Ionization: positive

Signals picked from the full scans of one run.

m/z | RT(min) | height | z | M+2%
520.481 | 17.49 | 5.6e1 | - | -
443.326 | 17.49 | 5.0e1 | - | -
539.537 | 17.49 | 4.2e1 | - | -
494.463 | 17.49 | 4.2e1 | - | -
523.499 | 17.49 | 3.7e1 | - | -
673.876 | 17.49 | 3.3e1 | - | -
726.693 | 17.49 | 2.7e1 | - | -
671.617 | 17.49 | 2.7e1 | - | -
511.492 | 17.49 | 2.6e1 | - | -
1110.804 | 17.49 | 2.0e1 | - | -
170.095 | 17.49 | 1.9e1 | - | -
693.705 | 17.49 | 1.9e1 | - | -
637.636 | 17.50 | 5.5e1 | - | -
546.494 | 17.50 | 5.2e1 | - | -
541.557 | 17.50 | 3.2e1 | - | -
497.484 | 17.50 | 3.2e1 | - | -
468.453 | 17.50 | 2.7e1 | - | -
503.422 | 17.50 | 2.1e1 | - | -
591.558 | 17.50 | 6.0e1 | - | -
600.548 | 17.50 | 4.9e1 | - | -
617.578 | 17.50 | 4.2e1 | - | -
698.670 | 17.50 | 3.9e1 | - | -
570.597 | 17.50 | 3.2e1 | - | -
974.813 | 17.50 | 3.0e1 | - | -
661.631 | 17.50 | 3.0e1 | - | -
575.396 | 17.50 | 2.5e1 | - | -
485.492 | 17.50 | 1.5e1 | - | -
441.297 | 17.50 | 1.2e1 | - | -
642.591 | 17.51 | 4.9e1 | - | -
704.695 | 17.51 | 4.1e1 | - | -
684.638 | 17.51 | 3.5e1 | - | -
326.882 | 17.51 | 2.2e1 | - | -
1110.783 | 17.51 | 2.0e1 | - | -
424.387 | 17.51 | 1.4e1 | - | -
702.680 | 17.52 | 4.8e1 | - | -
569.574 | 17.52 | 4.7e1 | - | -
589.525 | 17.52 | 3.8e1 | - | -
712.668 | 17.52 | 3.2e1 | - | -
530.478 | 17.52 | 3.2e1 | - | -
338.338 | 17.52 | 2.9e1 | - | -
668.604 | 17.52 | 2.9e1 | - | -
1042.815 | 17.52 | 2.5e1 | - | -
449.351 | 17.52 | 1.5e1 | - | -
438.394 | 17.52 | 1.4e1 | - | -
678.678 | 17.53 | 5.9e1 | - | -
581.582 | 17.53 | 5.5e1 | - | -
614.568 | 17.53 | 5.5e1 | - | -
628.587 | 17.53 | 5.5e1 | - | -
532.474 | 17.53 | 4.4e1 | - | -
482.468 | 17.53 | 3.8e1 | - | -
724.664 | 17.53 | 1.8e1 | - | -
729.714 | 17.53 | 1.2e1 | - | -
652.665 | 17.54 | 5.0e1 | - | -
584.596 | 17.54 | 4.7e1 | - | -
686.636 | 17.54 | 4.5e1 | - | -
494.472 | 17.54 | 4.4e1 | - | -
670.624 | 17.54 | 4.1e1 | - | -
537.521 | 17.54 | 3.8e1 | - | -
513.418 | 17.54 | 3.6e1 | - | -
509.485 | 17.54 | 2.8e1 | - | -
682.624 | 17.54 | 2.8e1 | - | -
687.664 | 17.54 | 2.2e1 | - | -
717.715 | 17.54 | 2.0e1 | - | -
452.422 | 17.54 | 1.7e1 | - | -
719.848 | 17.54 | 1.4e1 | - | -
763.502 | 17.54 | 1.1e1 | - | -
664.664 | 17.55 | 6.3e1 | - | -
641.577 | 17.55 | 3.1e1 | - | -
478.429 | 17.55 | 2.5e1 | - | -
527.539 | 17.55 | 2.3e1 | - | -
479.436 | 17.55 | 1.8e1 | - | -
393.304 | 17.55 | 1.7e1 | - | -
440.417 | 17.55 | 1.0e1 | - | -
560.513 | 17.56 | 5.8e1 | - | -
674.658 | 17.56 | 5.6e1 | 1 | -
556.566 | 17.56 | 4.5e1 | - | -
563.529 | 17.56 | 4.4e1 | - | -
661.642 | 17.56 | 4.3e1 | - | -
555.569 | 17.56 | 3.6e1 | - | -
427.296 | 17.56 | 2.5e1 | - | -
505.447 | 17.56 | 2.4e1 | - | -
471.330 | 17.56 | 1.5e1 | - | -
708.517 | 17.56 | 1.0e1 | - | -
555.559 | 17.56 | 4.0e1 | - | -
549.521 | 17.56 | 3.8e1 | - | -
741.860 | 17.56 | 3.3e1 | - | -
425.355 | 17.56 | 3.2e1 | - | -
573.506 | 17.56 | 2.6e1 | - | -
480.458 | 17.56 | 2.5e1 | - | -
577.540 | 17.57 | 4.1e1 | - | -
422.348 | 17.57 | 2.5e1 | - | -
938.755 | 17.57 | 2.4e1 | - | -
545.483 | 17.57 | 2.0e1 | - | -
444.337 | 17.57 | 1.7e1 | - | -
421.333 | 17.58 | 5.4e1 | - | -
401.937 | 17.58 | 4.4e1 | - | -
653.662 | 17.58 | 4.3e1 | - | -
506.468 | 17.58 | 3.3e1 | - | -
613.554 | 17.58 | 2.3e1 | - | -
600.550 | 17.59 | 4.2e1 | - | -
